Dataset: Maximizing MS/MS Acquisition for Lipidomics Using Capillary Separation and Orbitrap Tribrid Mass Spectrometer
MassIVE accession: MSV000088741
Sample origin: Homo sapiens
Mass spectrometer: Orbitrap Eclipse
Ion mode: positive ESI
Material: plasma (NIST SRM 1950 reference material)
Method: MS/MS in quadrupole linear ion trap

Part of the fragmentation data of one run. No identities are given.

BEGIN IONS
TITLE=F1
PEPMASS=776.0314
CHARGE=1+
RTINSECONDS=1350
86.022 13
146.921 21
184.046 7
230.192 11
285.293 6
384.715 3
426.764 7
441.775 3
468.882 6
510.947 10
514.929 4
571.529 9
578.929 4
593.508 100
594.194 4
606.041 4
716.082 6
717.500 40
END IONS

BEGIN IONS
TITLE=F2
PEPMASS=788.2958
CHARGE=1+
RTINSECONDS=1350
69.978 12
70.935 17
81.094 5
83.039 5
95.062 8
97.111 6
109.102 9
114.044 25
184.149 100
185.025 6
266.327 7
267.285 79
292.335 7
310.325 42
314.354 10
315.323 18
530.006 6
574.022 17
END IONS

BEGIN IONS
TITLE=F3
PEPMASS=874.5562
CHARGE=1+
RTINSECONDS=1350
86.102 10
125.033 3
163.083 3
184.103 46
299.275 3
405.296 16
464.373 100
482.294 9
576.337 39
650.360 3
691.568 2
842.663 7
874.546 31
END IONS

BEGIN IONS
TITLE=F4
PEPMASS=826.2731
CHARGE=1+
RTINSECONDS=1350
146.978 19
166.013 2
184.036 52
185.090 7
439.259 2
523.313 3
550.288 3
550.597 4
621.615 4
622.507 9
643.621 14
644.557 100
645.353 3
722.345 3
767.452 5
768.482 21
768.967 5
809.460 2
END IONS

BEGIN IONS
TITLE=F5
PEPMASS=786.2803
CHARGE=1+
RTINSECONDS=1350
69.084 12
81.057 17
83.001 27
93.121 10
95.083 24
97.066 26
107.113 9
109.119 15
111.093 14
121.114 18
135.107 17
149.106 12
184.091 100
247.253 27
265.180 52
282.241 12
308.252 7
522.074 15
END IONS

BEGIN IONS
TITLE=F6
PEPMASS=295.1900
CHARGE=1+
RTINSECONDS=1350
57.027 14
68.967 4
71.017 2
72.982 23
81.027 3
85.055 2
91.044 24
95.053 4
109.014 3
133.047 2
137.091 3
221.083 5
224.958 100
226.944 17
229.029 4
239.044 3
249.079 4
277.256 5
END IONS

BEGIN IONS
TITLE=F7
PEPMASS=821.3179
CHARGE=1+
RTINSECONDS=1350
82.957 5
86.063 3
95.071 2
109.028 3
163.054 2
184.046 100
184.939 4
265.276 5
266.135 7
282.234 3
521.890 2
523.180 5
639.495 14
763.523 4
787.312 13
END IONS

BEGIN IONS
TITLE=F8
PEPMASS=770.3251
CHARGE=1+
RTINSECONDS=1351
86.101 3
184.047 29
185.050 6
314.374 55
315.337 100
399.118 3
418.866 7
419.206 3
420.013 8
438.810 2
439.197 4
588.389 3
588.731 3
712.504 3
END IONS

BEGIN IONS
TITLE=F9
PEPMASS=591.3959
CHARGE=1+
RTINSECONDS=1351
184.035 3
423.156 10
479.310 100
535.404 56
END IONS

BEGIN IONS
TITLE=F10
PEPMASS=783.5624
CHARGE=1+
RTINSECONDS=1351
184.167 100
185.024 30
185.994 17
187.048 3
283.932 6
600.523 3
END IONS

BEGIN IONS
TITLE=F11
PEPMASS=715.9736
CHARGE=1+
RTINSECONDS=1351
356.846 45
384.789 79
399.684 28
400.661 19
426.713 47
427.081 41
441.700 33
467.734 11
468.868 88
483.919 22
495.820 22
510.964 100
514.917 44
542.869 25
564.893 26
578.945 69
592.181 15
606.001 34
END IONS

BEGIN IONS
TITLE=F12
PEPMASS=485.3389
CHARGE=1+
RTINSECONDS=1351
317.121 3
373.196 19
429.324 100
END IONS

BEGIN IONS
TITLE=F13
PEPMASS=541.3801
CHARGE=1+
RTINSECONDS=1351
184.075 3
244.046 2
363.153 2
374.209 5
375.169 6
429.290 9
430.295 55
431.281 93
484.281 4
486.383 25
486.928 3
487.408 100
END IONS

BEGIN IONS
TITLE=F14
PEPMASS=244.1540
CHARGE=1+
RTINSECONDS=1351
54.956 100
56.994 7
68.888 7
72.964 33
84.952 9
95.020 5
112.109 13
123.057 5
129.967 9
132.006 9
142.090 5
157.883 7
159.951 38
162.117 5
188.037 14
215.799 9
216.109 10
226.074 7
END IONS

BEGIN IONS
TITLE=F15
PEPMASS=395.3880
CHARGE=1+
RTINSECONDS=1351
57.007 38
69.019 24
71.029 49
83.048 33
85.034 30
95.011 26
97.103 37
109.066 19
111.136 100
121.059 15
123.070 29
124.993 26
128.980 22
149.155 12
151.144 19
184.090 13
339.401 17
377.326 52
END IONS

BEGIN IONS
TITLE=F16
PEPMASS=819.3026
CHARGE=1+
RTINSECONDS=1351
70.985 4
86.109 6
87.011 6
162.885 8
184.006 100
185.048 12
239.067 3
281.292 7
291.193 7
441.111 3
491.194 11
533.989 10
543.428 4
598.195 4
636.718 5
758.357 5
760.378 9
784.363 4
END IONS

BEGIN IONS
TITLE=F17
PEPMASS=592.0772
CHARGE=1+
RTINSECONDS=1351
70.043 9
70.986 82
86.113 4
96.996 3
104.056 3
114.007 100
184.090 5
479.272 3
480.352 14
536.280 7
573.983 2
END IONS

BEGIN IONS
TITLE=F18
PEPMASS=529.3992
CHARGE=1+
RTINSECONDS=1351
86.037 5
102.114 2
104.116 74
184.119 100
258.129 2
346.394 4
361.170 3
417.257 23
473.333 16
511.497 19
END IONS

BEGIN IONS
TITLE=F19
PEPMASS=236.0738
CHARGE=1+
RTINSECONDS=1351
54.900 4
55.961 13
58.077 16
59.004 7
95.001 43
103.932 14
105.040 10
124.056 5
140.977 52
159.000 4
171.047 6
178.173 4
178.975 15
180.047 40
193.904 5
207.980 4
218.016 9
219.091 100
END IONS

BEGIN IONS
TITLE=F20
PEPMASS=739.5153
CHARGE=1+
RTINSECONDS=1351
71.031 2
86.088 25
162.863 35
184.131 100
185.066 12
556.480 20
597.478 2
598.544 22
615.597 2
680.526 84
END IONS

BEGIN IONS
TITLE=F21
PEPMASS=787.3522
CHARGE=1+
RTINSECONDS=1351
70.074 5
70.937 11
81.070 3
83.057 2
86.080 5
95.079 4
109.124 2
114.072 13
123.071 2
125.070 2
184.121 100
185.034 7
267.274 39
310.371 20
314.293 3
315.258 8
530.086 3
574.029 7
END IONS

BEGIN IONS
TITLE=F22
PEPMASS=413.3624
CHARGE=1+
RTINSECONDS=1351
54.927 12
57.041 19
71.043 16
81.018 7
83.115 19
85.090 15
101.049 50
111.024 81
123.081 9
129.130 47
146.968 27
188.996 13
203.159 13
227.029 6
285.893 7
301.206 15
357.097 11
413.366 100
END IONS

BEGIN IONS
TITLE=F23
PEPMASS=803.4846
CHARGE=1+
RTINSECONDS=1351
86.121 15
104.090 2
146.999 13
184.051 100
185.137 3
461.984 2
521.268 27
574.493 5
598.500 6
619.479 5
620.527 44
744.508 11
757.466 3
END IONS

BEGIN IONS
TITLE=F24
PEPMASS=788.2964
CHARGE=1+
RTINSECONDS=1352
69.913 3
71.007 6
86.117 5
109.036 2
114.051 7
184.099 100
185.158 14
267.249 15
268.187 18
293.305 2
311.331 9
315.277 2
573.958 2
END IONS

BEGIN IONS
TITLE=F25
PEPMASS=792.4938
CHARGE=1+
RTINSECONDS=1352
86.113 6
125.062 2
146.999 6
184.033 100
184.974 14
669.472 27
END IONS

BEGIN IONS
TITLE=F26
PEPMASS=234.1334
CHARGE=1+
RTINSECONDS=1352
44.935 12
54.990 17
57.035 13
71.075 5
80.981 5
83.027 14
93.036 5
99.007 8
101.104 11
111.025 55
122.097 6
128.895 15
144.949 5
154.958 85
173.051 100
178.119 6
216.066 7
217.041 83
END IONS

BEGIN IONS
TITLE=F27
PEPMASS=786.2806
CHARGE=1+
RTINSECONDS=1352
69.030 8
81.041 14
83.112 7
86.050 9
95.103 11
97.088 13
109.067 6
111.137 7
121.081 6
135.116 7
149.064 5
184.077 100
185.016 16
248.225 8
265.298 9
266.264 12
314.392 69
438.995 10
END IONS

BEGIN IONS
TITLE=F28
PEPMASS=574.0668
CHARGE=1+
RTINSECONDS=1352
70.088 100
113.974 19
184.129 2
201.960 3
383.847 4
425.365 2
425.717 2
468.089 3
530.057 37
530.629 2
556.325 3
END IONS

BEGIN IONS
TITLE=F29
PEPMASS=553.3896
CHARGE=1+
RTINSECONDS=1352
223.021 22
225.077 17
226.969 9
238.916 10
241.171 8
263.261 7
264.123 9
271.206 16
296.904 10
299.066 8
313.275 99
314.174 100
355.032 13
371.142 11
373.054 9
442.336 11
498.367 17
501.488 9
END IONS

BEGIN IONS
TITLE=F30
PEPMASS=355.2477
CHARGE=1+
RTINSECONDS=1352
57.010 36
66.997 5
71.100 11
73.014 59
82.988 4
90.969 59
95.046 7
109.100 5
121.088 5
123.122 5
127.031 5
148.943 4
155.108 7
249.143 14
267.126 10
268.940 20
284.918 100
337.180 6
END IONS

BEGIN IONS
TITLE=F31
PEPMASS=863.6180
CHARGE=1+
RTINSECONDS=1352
86.025 13
102.100 11
123.129 11
184.017 67
262.193 100
263.195 66
264.321 85
415.215 12
491.389 12
503.472 12
519.443 34
521.634 19
538.716 20
650.557 12
664.539 24
680.529 14
804.444 13
845.753 16
END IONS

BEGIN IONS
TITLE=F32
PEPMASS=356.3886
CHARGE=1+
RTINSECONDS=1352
56.976 87
69.043 20
71.082 35
73.049 100
74.104 23
81.018 27
82.998 39
85.033 41
91.039 74
92.033 38
95.022 22
97.012 34
123.048 20
249.081 32
269.950 24
284.991 24
286.000 94
338.218 33
END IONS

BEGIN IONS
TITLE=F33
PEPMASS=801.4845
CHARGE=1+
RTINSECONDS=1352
86.073 8
184.082 100
185.048 9
266.993 8
282.003 2
284.021 28
450.213 3
500.562 12
518.461 5
537.098 2
618.496 3
688.589 2
765.515 2
END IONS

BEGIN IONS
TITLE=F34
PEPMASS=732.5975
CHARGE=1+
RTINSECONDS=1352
184.091 100
185.064 29
186.075 11
END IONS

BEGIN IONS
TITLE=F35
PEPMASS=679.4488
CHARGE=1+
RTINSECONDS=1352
119.034 4
132.962 4
184.091 100
185.050 20
186.148 2
187.001 2
455.236 2
493.299 3
511.349 4
549.324 8
567.309 6
605.363 5
623.475 9
661.525 12
END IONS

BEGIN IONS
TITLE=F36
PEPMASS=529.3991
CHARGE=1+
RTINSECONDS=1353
86.072 6
102.099 2
104.107 82
105.099 15
184.053 100
185.035 28
347.315 4
369.248 10
418.166 7
474.320 8
512.428 26
END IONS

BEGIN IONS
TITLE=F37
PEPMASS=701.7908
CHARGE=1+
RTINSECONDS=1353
99.131 4
99.852 10
104.980 6
183.846 100
262.228 11
500.575 8
624.582 2
683.552 4
END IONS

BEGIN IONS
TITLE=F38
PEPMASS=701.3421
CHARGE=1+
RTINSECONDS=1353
90.944 2
95.865 15
98.085 20
99.118 21
183.051 100
185.870 6
262.252 55
280.221 4
500.526 39
518.440 7
624.575 11
683.638 19
END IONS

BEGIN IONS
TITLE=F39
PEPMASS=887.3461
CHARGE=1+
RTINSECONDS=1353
85.905 7
100.065 5
122.945 6
151.835 6
155.022 7
183.967 14
239.237 5
314.354 100
314.878 4
324.200 5
328.264 4
424.285 9
490.548 10
531.384 7
619.348 7
637.371 5
763.644 7
870.200 6
END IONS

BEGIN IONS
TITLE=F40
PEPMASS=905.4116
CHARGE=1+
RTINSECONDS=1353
86.046 74
95.034 26
99.928 34
102.056 100
133.008 29
138.857 20
183.935 23
310.343 36
339.078 28
425.118 24
522.538 29
524.398 22
540.616 55
547.627 25
640.158 27
664.588 57
683.421 22
723.816 35
END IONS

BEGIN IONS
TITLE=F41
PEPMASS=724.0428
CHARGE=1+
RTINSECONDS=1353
86.071 11
146.953 9
501.504 3
540.524 25
541.092 4
541.516 100
664.546 13
665.095 4
665.462 64
END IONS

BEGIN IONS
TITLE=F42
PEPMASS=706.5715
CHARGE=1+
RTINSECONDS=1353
86.101 5
184.065 100
185.008 36
186.075 21
187.029 4
END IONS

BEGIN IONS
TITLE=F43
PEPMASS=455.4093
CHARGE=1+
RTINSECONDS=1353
56.951 20
70.941 18
81.016 12
85.097 7
95.091 7
109.067 5
115.054 6
123.142 6
135.062 8
149.086 27
167.099 35
177.085 9
184.013 7
213.136 15
231.163 100
269.135 6
398.989 8
437.364 8
END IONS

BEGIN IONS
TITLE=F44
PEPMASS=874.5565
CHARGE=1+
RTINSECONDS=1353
86.057 19
87.056 7
104.100 100
105.131 20
184.091 90
185.077 15
186.136 8
405.203 9
406.171 8
464.385 47
465.333 93
466.325 68
483.442 12
576.337 23
577.292 39
578.323 45
693.428 8
844.580 11
END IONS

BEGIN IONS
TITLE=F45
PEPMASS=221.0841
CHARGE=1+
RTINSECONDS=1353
44.942 4
57.048 6
72.995 13
75.034 7
80.963 4
83.076 2
91.058 16
93.060 8
99.091 3
107.017 4
121.040 5
122.982 2
135.111 3
148.956 100
163.010 4
177.068 6
181.077 3
209.009 6
END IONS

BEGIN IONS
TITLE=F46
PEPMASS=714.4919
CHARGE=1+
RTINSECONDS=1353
83.068 2
85.114 3
86.085 5
104.070 2
111.057 3
133.011 43
184.067 88
184.998 6
279.096 3
314.288 100
314.845 3
413.363 5
545.343 3
563.562 5
714.482 15
END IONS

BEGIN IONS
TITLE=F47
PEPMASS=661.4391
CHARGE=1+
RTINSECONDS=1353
133.052 2
183.974 100
493.257 4
549.358 38
550.196 3
605.393 44
END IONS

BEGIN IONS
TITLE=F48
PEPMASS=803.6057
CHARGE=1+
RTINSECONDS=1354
86.108 10
146.978 10
184.040 100
185.001 3
521.315 16
574.494 2
598.540 4
619.479 4
620.515 36
744.561 10
757.503 2
END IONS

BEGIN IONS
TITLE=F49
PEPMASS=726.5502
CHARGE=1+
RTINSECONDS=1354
87.109 4
146.957 22
184.068 27
521.540 8
540.403 3
541.541 23
542.489 32
543.519 100
666.564 11
667.534 75
668.093 5
708.652 2
END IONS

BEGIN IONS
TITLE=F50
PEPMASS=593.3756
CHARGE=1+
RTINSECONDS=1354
71.034 3
104.102 4
105.027 2
118.837 4
184.008 11
255.094 3
263.000 9
319.133 49
375.160 100
425.100 11
431.206 8
481.262 73
537.391 55
575.460 2
END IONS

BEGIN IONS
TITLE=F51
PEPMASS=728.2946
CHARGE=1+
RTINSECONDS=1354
86.097 3
184.035 100
185.005 10
286.286 75
286.831 3
END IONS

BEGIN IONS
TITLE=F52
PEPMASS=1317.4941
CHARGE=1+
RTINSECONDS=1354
462.793 9
532.848 13
546.845 12
561.903 10
563.681 17
574.849 56
588.700 16
589.606 12
589.986 9
615.826 10
616.939 95
647.990 18
648.890 69
674.955 19
675.992 100
694.008 14
756.839 7
800.137 16
END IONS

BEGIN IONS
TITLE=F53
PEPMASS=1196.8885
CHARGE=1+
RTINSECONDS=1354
86.104 7
124.954 3
184.062 100
185.102 11
496.321 10
497.431 3
684.586 3
END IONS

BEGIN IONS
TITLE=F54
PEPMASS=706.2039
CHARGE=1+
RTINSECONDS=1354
86.049 3
125.001 3
183.993 100
185.010 30
186.035 23
187.086 5
END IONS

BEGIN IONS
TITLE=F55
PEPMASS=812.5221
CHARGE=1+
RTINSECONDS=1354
70.964 3
79.072 3
80.993 3
86.067 8
91.116 3
93.040 3
105.073 3
162.846 2
184.013 100
185.040 11
186.044 3
314.165 7
459.039 3
591.544 2
629.329 5
629.843 3
671.580 14
753.527 13
END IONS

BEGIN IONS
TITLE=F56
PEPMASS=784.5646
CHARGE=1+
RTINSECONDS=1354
86.115 6
184.064 100
185.010 22
186.074 14
186.948 4
284.010 3
601.509 2
END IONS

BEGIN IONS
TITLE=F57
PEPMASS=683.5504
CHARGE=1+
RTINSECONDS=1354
86.120 6
104.144 3
184.034 100
185.080 19
262.167 5
263.245 7
358.958 2
501.511 8
625.570 3
END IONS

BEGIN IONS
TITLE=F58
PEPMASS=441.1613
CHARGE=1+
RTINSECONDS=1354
56.959 5
82.994 4
95.035 5
99.055 100
109.099 8
123.150 4
135.049 5
153.032 6
158.969 11
181.029 10
199.043 4
265.110 7
341.261 7
352.017 27
356.662 5
370.926 5
381.357 11
385.168 12
END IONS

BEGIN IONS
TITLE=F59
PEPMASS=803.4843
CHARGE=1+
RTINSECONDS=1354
86.107 6
125.017 3
184.037 100
185.014 16
267.240 8
310.317 2
522.241 4
523.322 10
622.564 3
END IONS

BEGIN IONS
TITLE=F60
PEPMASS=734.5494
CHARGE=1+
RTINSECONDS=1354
119.092 3
184.078 100
185.032 20
186.106 20
187.115 8
END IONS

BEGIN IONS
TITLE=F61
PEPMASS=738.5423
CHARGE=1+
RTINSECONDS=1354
87.117 5
104.141 6
162.951 52
164.007 3
184.048 100
185.041 24
186.042 5
262.257 3
341.131 4
501.713 3
521.000 3
540.695 7
557.477 21
565.275 3
680.548 15
681.455 85
682.281 3
723.662 3
END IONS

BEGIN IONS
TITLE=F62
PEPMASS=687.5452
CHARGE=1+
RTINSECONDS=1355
102.075 2
183.989 100
185.063 14
186.130 8
257.085 2
314.198 2
506.359 3
507.708 3
577.445 3
END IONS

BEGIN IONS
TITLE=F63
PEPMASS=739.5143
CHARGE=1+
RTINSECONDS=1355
70.896 7
86.116 25
87.029 6
162.883 22
164.871 21
184.045 69
185.004 23
264.091 8
299.191 6
521.368 8
523.315 18
540.351 8
541.440 7
558.486 41
575.402 7
664.468 15
681.399 10
682.517 100
END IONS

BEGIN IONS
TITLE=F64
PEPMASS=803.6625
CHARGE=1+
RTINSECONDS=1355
86.117 15
104.135 2
124.993 2
146.991 19
184.081 100
185.055 3
311.305 3
490.254 2
521.301 13
574.531 3
598.560 9
619.570 14
620.515 97
743.581 2
744.594 27
757.625 2
END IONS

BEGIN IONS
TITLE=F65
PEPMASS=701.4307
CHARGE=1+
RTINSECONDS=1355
86.865 14
100.006 2
126.001 3
183.225 25
183.776 100
262.218 8
500.542 6
683.561 6
END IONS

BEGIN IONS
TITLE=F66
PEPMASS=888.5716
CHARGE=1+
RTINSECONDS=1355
86.071 14
104.090 67
109.093 3
162.982 3
181.061 4
183.238 2
184.093 46
264.249 3
299.140 4
405.260 10
463.949 5
464.355 100
482.309 9
590.128 12
590.497 6
590.911 5
664.411 2
842.819 3
END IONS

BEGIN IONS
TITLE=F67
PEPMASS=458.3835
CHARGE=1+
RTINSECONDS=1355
56.935 8
70.929 9
88.085 5
95.031 9
109.060 10
120.952 5
127.072 100
139.092 12
153.041 21
181.073 49
185.126 18
198.795 5
199.157 21
203.194 45
308.349 36
315.007 11
345.921 5
402.216 19
END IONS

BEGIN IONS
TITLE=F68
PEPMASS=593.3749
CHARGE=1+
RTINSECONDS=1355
104.107 4
119.062 100
120.086 20
184.016 26
263.052 4
284.745 2
319.174 19
320.104 14
368.252 3
375.167 29
376.103 36
425.148 4
426.203 6
432.290 4
465.181 2
481.227 9
482.269 37
538.290 27
END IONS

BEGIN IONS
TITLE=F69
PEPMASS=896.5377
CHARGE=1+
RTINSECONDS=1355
86.043 14
134.906 3
184.089 6
299.156 6
306.017 3
314.928 2
405.204 7
415.208 20
415.661 3
427.260 100
433.335 29
464.307 11
486.355 10
539.258 93
598.314 13
598.765 4
713.631 4
837.466 33
END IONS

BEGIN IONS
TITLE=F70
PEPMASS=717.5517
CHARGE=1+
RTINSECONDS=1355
86.088 4
95.005 2
147.034 6
184.057 100
185.058 7
386.913 2
471.018 2
565.933 3
571.542 2
593.506 17
607.968 2
699.597 3
END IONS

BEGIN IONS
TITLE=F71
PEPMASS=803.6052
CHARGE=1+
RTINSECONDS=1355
86.111 7
124.971 2
184.160 100
185.076 14
267.314 14
310.318 5
522.274 2
523.288 9
622.540 6
746.506 2
END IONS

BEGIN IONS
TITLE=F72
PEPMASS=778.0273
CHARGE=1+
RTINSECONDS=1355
86.095 13
142.115 11
183.999 100
185.065 8
358.846 8
401.840 8
428.722 8
443.763 10
470.742 12
485.904 11
512.864 29
516.789 12
544.857 12
554.977 8
580.883 17
593.819 9
607.981 12
718.088 13
END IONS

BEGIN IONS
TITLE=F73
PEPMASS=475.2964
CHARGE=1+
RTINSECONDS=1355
56.909 3
109.095 3
123.105 2
251.059 8
307.050 38
363.130 100
419.327 33
457.281 3
END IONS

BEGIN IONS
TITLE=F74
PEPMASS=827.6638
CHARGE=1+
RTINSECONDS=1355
86.067 6
184.084 100
549.488 10
550.558 44
622.557 2
643.476 2
644.473 11
644.942 2
768.583 7
827.658 5
END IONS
